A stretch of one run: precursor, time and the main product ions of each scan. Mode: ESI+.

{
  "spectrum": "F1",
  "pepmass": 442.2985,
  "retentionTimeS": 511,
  "peakList": [[213.144, 100], [151.090, 93], [381.175, 92], [436.187, 89], [140.068, 82], [292.057, 80], [171.002, 70], [232.001, 70], [123.041, 59], [368.173, 59], [439.353, 57], [316.115, 25]]
}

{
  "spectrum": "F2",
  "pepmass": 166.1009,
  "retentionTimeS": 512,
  "peakList": [[166.097, 100], [124.088, 16], [120.074, 3], [151.017, 3], [149.063, 2], [125.079, 2], [148.083, 2], [127.010, 2]]
}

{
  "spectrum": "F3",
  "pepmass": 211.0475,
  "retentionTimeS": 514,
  "peakList": [[152.007, 100], [168.076, 82], [151.071, 44], [169.035, 32], [169.022, 28], [194.020, 28], [167.891, 15]]
}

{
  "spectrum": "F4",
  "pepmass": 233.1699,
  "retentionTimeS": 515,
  "peakList": [[173.030, 100], [190.898, 93], [173.107, 60], [191.123, 59], [129.028, 56], [86.094, 51], [192.113, 51], [132.078, 37]]
}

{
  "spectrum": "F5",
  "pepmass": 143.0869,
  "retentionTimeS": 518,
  "peakList": [[101.071, 100], [85.040, 27], [98.063, 17]]
}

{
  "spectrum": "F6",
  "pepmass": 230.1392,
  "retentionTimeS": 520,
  "peakList": [[230.141, 100], [189.102, 18], [188.907, 17], [214.123, 11]]
}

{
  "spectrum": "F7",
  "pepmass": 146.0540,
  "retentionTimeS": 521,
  "peakList": [[104.044, 100], [123.963, 72], [121.965, 52], [130.022, 46], [122.057, 13]]
}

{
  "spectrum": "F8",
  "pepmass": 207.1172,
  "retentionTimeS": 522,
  "peakList": [[165.115, 100], [166.098, 41], [165.083, 14], [164.116, 12], [124.081, 11], [178.130, 10]]
}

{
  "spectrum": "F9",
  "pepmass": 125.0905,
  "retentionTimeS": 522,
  "peakList": [[124.086, 100], [125.086, 22], [124.039, 3]]
}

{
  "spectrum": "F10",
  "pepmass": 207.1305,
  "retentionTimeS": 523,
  "peakList": [[165.113, 100], [166.097, 45], [148.087, 22], [165.080, 15], [125.070, 14], [167.122, 11], [165.858, 6]]
}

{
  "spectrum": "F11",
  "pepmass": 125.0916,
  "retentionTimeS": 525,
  "peakList": [[85.040, 100]]
}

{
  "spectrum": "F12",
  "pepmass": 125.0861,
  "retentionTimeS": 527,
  "peakList": [[125.087, 100], [97.047, 7]]
}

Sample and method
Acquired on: maXis
Run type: blank
Project: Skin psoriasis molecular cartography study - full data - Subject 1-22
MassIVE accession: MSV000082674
